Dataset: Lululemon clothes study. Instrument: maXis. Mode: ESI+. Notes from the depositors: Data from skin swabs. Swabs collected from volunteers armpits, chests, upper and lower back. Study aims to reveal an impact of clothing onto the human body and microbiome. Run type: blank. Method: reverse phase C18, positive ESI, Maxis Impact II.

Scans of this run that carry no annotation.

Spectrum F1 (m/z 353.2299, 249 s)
<pre>
353.231	100
351.213	32
333.212	15
329.141	13
114.095	12
271.038	12
179.087	12
294.123	11
257.121	11
149.096	10
</pre>

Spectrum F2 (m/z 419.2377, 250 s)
<pre>
387.240	100
245.141	48
419.240	45
181.046	39
405.252	37
167.076	35
217.142	30
285.071	29
199.063	28
182.039	27
</pre>

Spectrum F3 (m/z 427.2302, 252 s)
<pre>
427.233	100
355.113	17
123.102	17
128.043	16
165.095	16
266.204	16
241.145	15
183.102	15
175.114	14
269.140	14
</pre>

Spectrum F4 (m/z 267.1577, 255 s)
<pre>
267.155	100
223.167	19
247.138	18
237.114	17
236.112	17
113.095	15
260.137	14
99.081	13
215.138	13
111.042	13
</pre>

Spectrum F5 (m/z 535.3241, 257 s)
<pre>
535.321	100
321.167	65
533.303	56
247.128	46
195.083	42
419.237	42
497.278	42
503.317	42
293.139	42
267.149	38
</pre>

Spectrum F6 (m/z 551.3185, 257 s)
<pre>
551.315	100
549.300	51
495.315	35
373.227	34
183.104	32
159.128	30
104.107	29
337.107	27
341.119	27
333.162	25
</pre>

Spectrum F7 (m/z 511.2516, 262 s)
<pre>
511.249	100
509.304	21
267.123	20
95.086	17
367.100	17
509.275	15
263.137	13
387.143	12
459.229	12
331.083	11
</pre>

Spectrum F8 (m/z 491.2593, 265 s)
<pre>
491.256	100
227.135	57
335.181	37
209.110	27
269.054	24
135.079	23
489.283	23
227.060	21
259.110	20
137.129	19
</pre>

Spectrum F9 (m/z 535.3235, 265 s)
<pre>
535.320	100
533.302	48
401.211	34
177.054	27
335.212	27
224.075	25
263.129	23
351.210	22
161.094	21
180.074	21
</pre>

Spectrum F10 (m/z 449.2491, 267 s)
<pre>
449.247	100
447.241	51
447.273	33
310.179	32
413.161	30
191.105	29
433.276	28
107.084	26
405.246	26
109.099	25
</pre>

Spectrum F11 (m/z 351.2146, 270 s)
<pre>
351.212	100
91.058	25
235.082	23
293.191	21
150.136	20
215.139	20
183.098	19
273.144	18
209.150	17
221.116	16
</pre>

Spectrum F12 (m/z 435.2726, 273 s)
<pre>
435.272	100
227.125	17
433.260	15
267.154	14
99.079	12
285.175	12
189.105	11
127.055	10
165.092	10
214.115	10
</pre>

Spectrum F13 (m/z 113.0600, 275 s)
<pre>
113.059	100
102.028	10
96.407	3
</pre>

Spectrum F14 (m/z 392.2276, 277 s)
<pre>
113.060	100
114.063	21
392.229	19
375.200	6
209.121	3
</pre>

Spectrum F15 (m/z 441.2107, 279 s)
<pre>
441.211	100
439.230	72
221.119	29
438.273	28
372.686	26
237.148	25
159.079	24
399.191	24
161.094	23
209.107	23
</pre>

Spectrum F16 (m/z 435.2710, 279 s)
<pre>
435.271	100
433.253	13
433.200	11
189.127	9
271.059	9
225.183	8
245.073	8
276.117	8
191.132	8
231.105	8
</pre>

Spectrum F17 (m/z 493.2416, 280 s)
<pre>
493.242	100
249.107	16
491.247	15
185.093	9
189.113	9
154.050	9
323.246	8
491.202	8
278.174	8
145.098	7
</pre>

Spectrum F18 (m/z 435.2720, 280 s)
<pre>
435.272	100
433.257	43
319.155	22
99.083	21
181.123	18
363.268	16
231.121	15
346.174	15
357.198	15
175.114	14
</pre>

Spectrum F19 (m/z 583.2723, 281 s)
<pre>
583.277	100
581.296	44
129.068	21
395.168	20
581.327	20
292.107	19
581.359	19
360.654	18
359.180	17
185.128	17
</pre>

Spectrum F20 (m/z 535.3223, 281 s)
<pre>
535.321	100
518.327	84
184.072	67
533.295	50
104.106	33
419.229	24
477.284	23
455.762	21
219.127	20
361.199	20
</pre>

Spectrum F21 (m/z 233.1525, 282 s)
<pre>
233.151	100
188.142	19
175.106	17
179.020	17
91.038	12
145.083	11
193.080	10
</pre>

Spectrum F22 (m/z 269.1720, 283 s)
<pre>
269.174	100
223.128	84
224.133	32
191.065	22
155.110	18
153.089	17
257.126	16
195.114	14
227.096	14
234.186	13
</pre>

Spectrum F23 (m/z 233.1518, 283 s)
<pre>
233.150	100
109.101	24
151.003	20
151.049	20
201.081	20
197.189	19
215.081	18
149.066	17
217.194	14
217.142	13
</pre>

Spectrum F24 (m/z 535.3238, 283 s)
<pre>
535.319	100
518.326	61
533.305	58
519.326	42
477.286	34
211.098	25
335.214	25
177.051	23
181.107	23
290.173	23
</pre>

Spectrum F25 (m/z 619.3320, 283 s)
<pre>
227.127	100
413.200	63
189.111	60
431.220	59
245.139	58
617.363	56
549.309	52
585.320	46
149.095	45
503.299	41
</pre>

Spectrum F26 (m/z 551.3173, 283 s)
<pre>
551.319	100
549.382	56
549.302	43
317.078	39
296.157	32
335.179	32
537.337	29
99.043	28
153.169	28
435.255	28
</pre>

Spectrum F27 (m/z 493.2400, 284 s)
<pre>
493.240	100
491.265	18
229.151	8
473.296	7
173.130	6
133.069	6
296.165	6
247.102	6
209.153	6
292.196	6
</pre>

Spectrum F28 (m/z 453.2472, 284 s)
<pre>
453.246	100
451.241	20
451.272	19
209.121	17
451.302	16
392.160	15
227.123	15
131.112	14
158.845	14
189.111	14
</pre>

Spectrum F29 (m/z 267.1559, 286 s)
<pre>
267.156	100
247.135	15
136.089	14
243.119	14
181.032	14
133.099	13
239.167	13
151.072	13
205.111	13
205.160	13
</pre>

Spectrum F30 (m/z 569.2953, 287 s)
<pre>
569.292	100
567.373	64
567.306	64
219.101	51
567.265	33
239.130	28
227.130	27
114.101	27
251.126	26
357.161	26
</pre>

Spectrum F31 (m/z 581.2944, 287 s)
<pre>
581.294	100
579.320	44
579.340	21
364.214	19
578.345	19
567.322	18
209.081	18
249.111	18
276.147	17
305.160	17
</pre>

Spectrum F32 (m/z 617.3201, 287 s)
<pre>
581.287	100
227.128	59
415.229	59
581.316	58
429.207	44
411.207	42
617.323	41
171.102	40
582.306	39
474.197	37
</pre>

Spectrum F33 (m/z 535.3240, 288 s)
<pre>
535.323	100
533.307	90
291.159	41
471.271	38
169.126	35
349.176	30
251.124	30
104.076	29
171.100	29
151.062	28
</pre>

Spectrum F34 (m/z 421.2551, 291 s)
<pre>
421.253	100
99.043	31
259.126	23
321.072	23
326.174	21
197.125	21
419.170	21
182.105	19
303.152	19
233.159	18
</pre>

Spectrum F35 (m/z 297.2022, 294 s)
<pre>
297.203	100
97.067	36
111.077	28
183.096	28
121.103	27
204.980	25
193.069	24
279.225	23
109.103	23
135.119	23
</pre>

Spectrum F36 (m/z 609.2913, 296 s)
<pre>
609.289	100
607.345	45
607.366	37
607.338	28
607.382	28
426.698	27
372.212	26
322.162	25
185.120	24
230.077	23
</pre>

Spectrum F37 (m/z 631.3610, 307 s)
<pre>
227.125	100
261.044	90
629.289	90
389.189	87
583.291	83
388.232	73
629.329	72
471.262	67
112.121	65
315.194	65
</pre>

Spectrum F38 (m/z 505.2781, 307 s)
<pre>
505.282	100
317.176	74
503.326	46
112.079	39
101.063	35
177.022	32
319.186	32
393.214	32
133.062	31
273.131	31
</pre>

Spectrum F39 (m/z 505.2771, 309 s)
<pre>
505.277	100
503.296	33
317.170	29
490.321	26
123.080	25
226.122	22
503.215	22
503.246	21
217.155	21
95.008	18
</pre>

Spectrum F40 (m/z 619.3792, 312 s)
<pre>
227.127	100
415.233	92
397.224	68
585.326	62
245.139	42
189.112	39
617.365	38
171.099	33
228.130	24
416.237	24
</pre>

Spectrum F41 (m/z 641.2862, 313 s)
<pre>
641.285	100
227.060	56
227.127	55
453.177	42
471.194	32
454.182	30
245.068	17
171.101	15
209.115	15
301.092	13
</pre>

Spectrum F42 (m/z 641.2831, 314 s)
<pre>
641.286	100
453.176	75
245.064	37
227.131	33
639.333	31
269.156	27
165.089	24
221.145	23
266.880	23
513.218	22
</pre>

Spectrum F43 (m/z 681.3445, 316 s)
<pre>
681.341	100
679.452	39
184.071	31
679.318	28
365.188	24
493.234	24
399.214	22
507.279	22
267.125	22
494.233	21
</pre>

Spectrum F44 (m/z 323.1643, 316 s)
<pre>
323.164	100
321.199	19
133.067	15
177.090	15
189.092	13
134.070	12
133.106	11
176.056	10
241.123	10
213.044	10
</pre>

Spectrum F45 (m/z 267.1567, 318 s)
<pre>
267.155	100
95.092	35
167.115	28
209.052	24
217.171	24
249.145	24
249.227	23
155.068	22
183.131	22
251.149	22
</pre>

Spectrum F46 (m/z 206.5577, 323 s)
<pre>
105.034	100
195.050	22
106.037	20
179.002	16
165.112	15
197.012	15
162.001	14
160.988	11
105.064	6
</pre>

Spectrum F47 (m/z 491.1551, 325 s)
<pre>
334.098	100
335.105	47
149.059	34
178.998	29
475.103	23
371.084	19
489.285	19
246.149	11
249.013	11
267.059	11
</pre>

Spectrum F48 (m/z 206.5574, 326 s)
<pre>
105.033	100
106.038	58
195.056	49
185.101	46
197.009	42
204.057	40
160.996	31
150.128	28
84.960	27
204.126	19
</pre>

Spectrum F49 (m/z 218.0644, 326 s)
<pre>
105.033	100
215.020	87
180.002	28
183.096	23
197.012	21
201.129	21
178.998	18
196.982	18
189.116	17
216.031	17
</pre>

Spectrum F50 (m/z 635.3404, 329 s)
<pre>
635.338	100
337.105	32
249.105	15
560.316	13
633.358	12
221.096	12
409.222	11
262.168	10
227.131	10
633.324	10
</pre>

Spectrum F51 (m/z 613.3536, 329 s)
<pre>
611.352	100
595.345	58
227.126	54
163.112	45
387.241	45
369.225	35
426.270	33
266.144	32
140.137	30
259.107	30
</pre>

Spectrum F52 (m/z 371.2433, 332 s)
<pre>
371.244	100
189.112	51
177.083	31
351.261	26
163.074	24
369.260	24
97.103	24
327.214	24
227.117	23
293.207	23
</pre>

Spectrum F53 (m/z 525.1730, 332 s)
<pre>
525.175	100
522.280	12
523.287	11
523.317	8
106.051	8
165.132	7
360.267	7
194.100	6
383.169	6
280.032	5
</pre>

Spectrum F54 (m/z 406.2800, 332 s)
<pre>
371.242	100
201.148	59
371.270	37
227.129	26
245.134	26
214.118	22
397.188	21
399.322	21
121.062	20
273.180	20
</pre>

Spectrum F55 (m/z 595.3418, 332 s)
<pre>
595.342	100
409.224	23
275.117	21
307.198	19
535.608	18
186.126	16
267.124	15
425.226	15
143.088	15
286.191	15
</pre>

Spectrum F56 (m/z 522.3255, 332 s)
<pre>
149.060	100
294.107	94
360.271	84
293.096	64
520.326	52
150.063	48
127.044	47
522.327	47
95.086	46
366.185	44
</pre>

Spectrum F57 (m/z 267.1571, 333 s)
<pre>
267.158	100
249.195	23
228.096	21
191.176	20
125.063	19
173.125	18
255.125	18
124.112	17
179.103	16
214.051	16
</pre>

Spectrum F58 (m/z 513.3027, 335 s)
<pre>
467.263	100
513.306	58
468.260	28
511.339	20
233.078	17
184.157	17
511.295	16
402.161	15
121.104	15
359.230	15
</pre>

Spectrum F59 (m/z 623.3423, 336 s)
<pre>
623.341	100
621.353	20
437.223	17
435.233	14
436.234	14
175.154	12
621.388	11
135.119	11
443.279	11
227.133	10
</pre>

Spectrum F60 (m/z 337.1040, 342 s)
<pre>
337.104	100
335.213	45
97.067	30
335.180	26
127.114	25
327.153	24
273.176	22
224.045	21
277.131	20
131.078	19
</pre>

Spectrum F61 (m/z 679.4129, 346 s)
<pre>
677.376	100
679.422	75
491.312	55
189.106	42
275.155	40
205.125	38
677.336	32
359.198	28
404.224	27
123.076	25
</pre>

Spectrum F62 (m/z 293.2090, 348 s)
<pre>
293.207	100
125.163	37
149.097	35
173.133	31
163.163	31
138.100	30
115.109	28
125.096	27
260.130	24
165.089	22
</pre>

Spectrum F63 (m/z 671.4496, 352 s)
<pre>
671.443	100
669.402	27
511.334	24
542.956	22
336.191	19
227.129	19
367.238	19
485.328	17
467.309	16
173.122	15
</pre>

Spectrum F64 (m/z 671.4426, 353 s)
<pre>
671.449	100
669.399	48
467.312	29
653.456	28
669.435	28
468.302	26
363.698	25
651.399	25
655.410	25
668.398	24
</pre>

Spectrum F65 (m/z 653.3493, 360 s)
<pre>
653.348	100
651.379	24
465.272	20
465.242	15
239.123	13
109.103	13
634.382	12
400.106	11
437.210	11
399.242	11
</pre>

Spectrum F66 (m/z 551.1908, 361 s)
<pre>
193.086	100
149.059	95
549.303	59
150.064	56
549.351	47
548.350	41
295.065	38
507.849	38
327.196	37
319.134	35
</pre>

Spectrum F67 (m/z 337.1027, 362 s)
<pre>
337.103	100
91.054	28
317.178	28
191.137	26
319.000	22
290.167	22
173.133	21
272.207	21
335.294	21
161.059	19
</pre>

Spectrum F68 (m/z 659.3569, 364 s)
<pre>
365.135	100
317.208	19
366.142	19
109.100	9
451.361	9
657.419	8
453.288	7
506.254	7
265.075	7
277.155	7
</pre>

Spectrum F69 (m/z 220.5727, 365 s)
<pre>
215.027	100
105.033	91
160.989	43
197.016	36
165.984	32
216.034	30
99.029	27
185.174	26
95.088	25
196.775	24
</pre>

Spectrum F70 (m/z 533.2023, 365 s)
<pre>
362.132	100
163.077	70
503.146	39
381.101	33
240.098	25
283.083	24
363.124	24
364.123	23
521.170	23
301.103	23
</pre>

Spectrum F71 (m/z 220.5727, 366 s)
<pre>
215.021	100
105.033	51
197.010	28
216.034	23
209.065	21
106.038	19
217.018	19
105.070	18
179.001	18
141.086	15
</pre>

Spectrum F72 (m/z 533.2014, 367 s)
<pre>
362.127	100
163.078	39
105.034	27
521.139	23
503.134	21
531.380	20
504.137	19
125.098	18
301.105	18
363.147	17
</pre>

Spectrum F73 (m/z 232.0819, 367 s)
<pre>
105.033	100
215.021	58
197.013	47
160.990	45
111.117	43
163.073	24
210.066	22
192.127	21
209.063	18
110.076	15
</pre>

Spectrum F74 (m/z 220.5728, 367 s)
<pre>
105.033	100
209.066	52
197.009	38
215.021	29
200.057	28
182.972	24
106.038	22
191.054	22
160.990	15
209.023	15
</pre>

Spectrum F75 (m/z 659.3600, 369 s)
<pre>
365.136	100
366.141	18
453.348	13
227.129	11
469.234	11
155.141	10
657.358	10
590.274	10
470.336	10
455.355	10
</pre>

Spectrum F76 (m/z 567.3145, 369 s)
<pre>
567.312	100
365.140	36
197.074	22
565.332	19
397.152	17
565.362	16
379.209	15
273.166	13
287.118	13
565.376	13
</pre>

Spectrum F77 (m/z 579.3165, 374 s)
<pre>
579.314	100
577.338	30
149.064	23
227.120	23
89.056	21
352.225	21
217.148	20
382.210	20
393.226	20
407.353	20
</pre>

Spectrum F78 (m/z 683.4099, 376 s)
<pre>
683.407	100
681.441	29
159.118	19
681.375	18
680.925	16
451.231	14
109.101	13
419.229	13
668.773	12
635.358	12
</pre>

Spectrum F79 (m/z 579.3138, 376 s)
<pre>
579.314	100
577.329	55
209.080	26
403.227	19
576.311	19
209.149	17
363.234	17
120.086	16
301.146	16
353.188	15
</pre>

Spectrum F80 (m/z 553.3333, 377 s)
<pre>
553.334	100
551.350	23
551.629	12
365.228	11
550.308	11
293.211	9
393.227	8
85.095	8
125.090	8
538.386	8
</pre>

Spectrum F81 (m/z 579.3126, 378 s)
<pre>
579.315	100
217.148	37
391.201	29
127.152	28
545.819	24
437.206	22
227.129	20
371.238	20
375.694	20
264.232	20
</pre>

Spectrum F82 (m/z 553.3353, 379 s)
<pre>
553.338	100
551.344	36
409.221	32
365.230	23
370.023	20
229.139	19
227.196	19
210.047	18
316.175	18
371.177	18
</pre>

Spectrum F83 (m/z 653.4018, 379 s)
<pre>
653.406	100
184.073	34
609.366	18
409.222	13
651.474	13
447.282	12
651.091	12
542.337	11
394.736	11
111.076	10
</pre>

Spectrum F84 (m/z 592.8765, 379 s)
<pre>
592.884	100
591.340	78
591.376	78
532.315	72
167.110	67
430.794	67
454.689	62
290.066	60
147.082	58
179.106	57
</pre>

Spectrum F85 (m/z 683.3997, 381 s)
<pre>
683.399	100
637.353	44
638.357	38
191.147	25
585.784	24
681.431	23
275.129	22
279.170	22
680.410	22
211.099	21
</pre>

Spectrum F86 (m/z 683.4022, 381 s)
<pre>
683.400	100
681.427	73
637.340	72
638.364	47
184.071	32
489.272	32
513.249	31
524.448	29
133.073	27
227.133	27
</pre>

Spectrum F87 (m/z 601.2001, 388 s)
<pre>
601.205	100
381.099	16
233.082	15
599.309	13
505.286	12
479.189	11
261.112	11
576.309	11
277.191	10
403.288	10
</pre>

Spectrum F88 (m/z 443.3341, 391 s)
<pre>
443.334	100
441.304	33
100.122	29
190.120	29
211.119	29
218.070	29
96.075	27
414.770	27
300.257	27
236.097	25
</pre>

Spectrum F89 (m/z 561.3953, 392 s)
<pre>
561.399	100
245.141	33
136.121	32
321.237	28
157.088	26
310.218	26
147.116	25
213.131	23
249.144	22
105.068	21
</pre>

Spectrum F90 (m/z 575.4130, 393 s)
<pre>
575.412	100
573.336	22
151.113	20
171.103	20
385.241	19
141.094	18
341.190	18
352.187	18
548.292	18
189.094	17
</pre>

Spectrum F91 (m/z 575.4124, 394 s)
<pre>
575.413	100
573.339	12
301.165	10
337.106	9
367.273	9
547.327	9
526.365	8
292.155	8
398.280	8
318.199	8
</pre>

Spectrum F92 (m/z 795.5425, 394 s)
<pre>
795.544	100
793.473	20
775.486	12
402.740	11
792.599	11
281.140	11
793.424	11
125.134	10
187.100	10
177.096	8
</pre>

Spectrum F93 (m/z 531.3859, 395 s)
<pre>
531.385	100
199.112	10
243.168	9
211.927	9
212.103	8
177.128	8
351.291	8
208.180	7
327.200	7
232.135	7
</pre>

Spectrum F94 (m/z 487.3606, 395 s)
<pre>
487.360	100
485.279	13
471.315	9
383.302	8
299.254	8
85.106	7
89.062	7
177.168	7
163.116	7
426.739	7
</pre>

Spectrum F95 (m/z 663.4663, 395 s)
<pre>
663.465	100
367.289	5
291.152	5
111.117	4
181.124	4
193.164	4
661.432	4
265.175	4
174.993	4
231.914	4
</pre>

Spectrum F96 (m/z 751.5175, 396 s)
<pre>
751.519	100
747.581	10
748.407	9
197.133	7
177.126	6
237.111	6
351.150	6
515.309	6
749.438	6
184.076	6
</pre>

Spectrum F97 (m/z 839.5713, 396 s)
<pre>
839.570	100
395.234	16
525.360	16
356.984	14
822.525	14
338.287	13
281.120	13
451.907	13
803.559	13
479.381	12
</pre>

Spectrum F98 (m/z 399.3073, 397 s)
<pre>
399.308	100
397.296	15
109.066	14
237.218	14
99.073	13
130.059	13
205.129	13
390.222	13
307.174	12
365.261	12
</pre>

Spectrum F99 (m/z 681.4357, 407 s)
<pre>
681.429	100
679.430	13
678.414	13
493.330	11
365.136	9
203.186	9
300.284	8
409.240	8
519.366	8
412.215	8
</pre>

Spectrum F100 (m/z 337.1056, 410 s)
<pre>
337.106	100
318.179	18
305.147	17
111.084	16
320.745	16
335.178	16
219.122	15
223.072	15
335.218	14
335.006	14
</pre>
